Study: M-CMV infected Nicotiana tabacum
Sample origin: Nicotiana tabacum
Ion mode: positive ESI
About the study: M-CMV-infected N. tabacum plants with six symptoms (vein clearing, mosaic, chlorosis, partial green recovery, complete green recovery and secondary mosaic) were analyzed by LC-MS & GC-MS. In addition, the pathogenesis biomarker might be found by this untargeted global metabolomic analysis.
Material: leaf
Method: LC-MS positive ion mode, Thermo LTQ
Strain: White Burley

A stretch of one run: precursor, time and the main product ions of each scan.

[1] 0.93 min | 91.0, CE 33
Mass: 61.8,72.8,74.0,90.9
relative abundance: 4.1,6.8,1.8,100.0

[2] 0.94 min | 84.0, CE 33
Mass: 83.9
relative abundance: 100.0

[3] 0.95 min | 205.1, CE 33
Mass: 84.0,149.0,169.0,170.1,184.2,186.0,187.0,188.0
relative abundance: 6.2,3.5,8.7,33.5,7.8,37.9,100.0,8.3

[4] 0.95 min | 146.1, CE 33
Mass: 60.0,86.0,86.9,103.9,127.2,127.9,129.0,146.0
relative abundance: 5.7,10.3,42.8,35.7,8.8,51.5,26.7,100.0

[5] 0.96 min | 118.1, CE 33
Mass: 72.0,118.0
relative abundance: 100.0,33.5

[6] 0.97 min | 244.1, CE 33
Mass: 112.0
relative abundance: 100.0

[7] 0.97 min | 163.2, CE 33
Mass: 69.9,91.9,94.0,106.0,106.9,117.0,131.9,145.1,146.1,163.1
relative abundance: 62.8,42.0,40.1,22.3,34.1,15.1,44.1,29.4,17.8,100.0

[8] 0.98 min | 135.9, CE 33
Mass: 89.0,90.1,106.9,107.8,116.9,117.9,119.1,135.9
relative abundance: 12.3,0.8,4.5,1.2,1.4,3.8,1.3,100.0

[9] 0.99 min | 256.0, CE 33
Mass: 124.0
relative abundance: 100.0

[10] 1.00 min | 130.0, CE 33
Mass: 84.8,111.0,112.0,129.9
relative abundance: 11.2,1.5,13.4,100.0

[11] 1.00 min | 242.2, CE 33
Mass: 177.1,224.9
relative abundance: 3.5,100.0

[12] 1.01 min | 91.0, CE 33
Mass: 61.9,72.8,74.0,90.9
relative abundance: 2.0,12.2,2.4,100.0

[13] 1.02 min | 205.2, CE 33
Mass: 148.9,169.2,170.1,186.0,187.0,188.0
relative abundance: 4.9,8.3,33.3,34.8,100.0,7.2

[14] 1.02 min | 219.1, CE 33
Mass: 71.9,90.0,97.9,120.0,129.9,156.2,173.0,200.4,201.1,202.1
relative abundance: 19.3,53.1,11.2,6.8,10.4,5.9,6.2,12.2,100.0,47.3

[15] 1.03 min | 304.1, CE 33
Mass: 199.0,286.0,286.7
relative abundance: 21.5,10.0,100.0

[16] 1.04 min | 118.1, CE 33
Mass: 71.8,98.9,99.9,101.0,118.0
relative abundance: 53.3,2.2,5.7,3.4,100.0

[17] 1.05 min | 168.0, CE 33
Mass: 150.0
relative abundance: 100.0

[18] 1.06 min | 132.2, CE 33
Mass: 69.0,87.0,112.9,114.0,114.9,132.0
relative abundance: 3.7,4.9,0.8,4.5,0.9,100.0

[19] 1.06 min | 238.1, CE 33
Mass: 103.9,113.0,167.0,185.1,202.8,219.2,220.3,220.9
relative abundance: 5.0,29.0,6.4,15.0,100.0,6.3,23.7,51.1

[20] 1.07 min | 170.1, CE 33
Mass: 124.0,151.1,152.9
relative abundance: 100.0,10.3,30.4

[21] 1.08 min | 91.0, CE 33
Mass: 62.0,72.9,73.9,90.9
relative abundance: 2.1,3.5,1.7,100.0

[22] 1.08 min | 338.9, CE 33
Mass: 123.9,153.1,170.0
relative abundance: 7.6,5.6,100.0

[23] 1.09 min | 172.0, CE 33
Mass: 124.0,125.0,125.9,153.9,155.0
relative abundance: 22.1,100.0,3.5,34.3,3.3

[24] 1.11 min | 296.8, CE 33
Mass: 149.0,208.1,224.0,251.9,260.1,261.3,267.7,278.0,279.1,280.9
relative abundance: 100.0,6.4,11.5,9.2,3.8,3.2,3.3,18.4,19.9,12.6

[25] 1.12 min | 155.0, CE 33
Mass: 107.0,108.0,108.9,136.2,137.0,138.0
relative abundance: 8.7,28.6,22.9,9.9,100.0,67.0

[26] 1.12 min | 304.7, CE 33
Mass: 135.9,153.0
relative abundance: 8.1,100.0

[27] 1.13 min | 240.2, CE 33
Mass: 197.1,198.0,211.1,212.2,223.0
relative abundance: 100.0,12.8,27.6,3.5,5.0

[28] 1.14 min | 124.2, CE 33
Mass: 123.2,124.0
relative abundance: 25.3,100.0

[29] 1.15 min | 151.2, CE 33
Mass: 103.9,133.0,134.0,135.1
relative abundance: 29.4,100.0,7.5,4.9

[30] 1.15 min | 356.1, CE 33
Mass: 177.0,338.0,338.8
relative abundance: 92.8,14.4,100.0
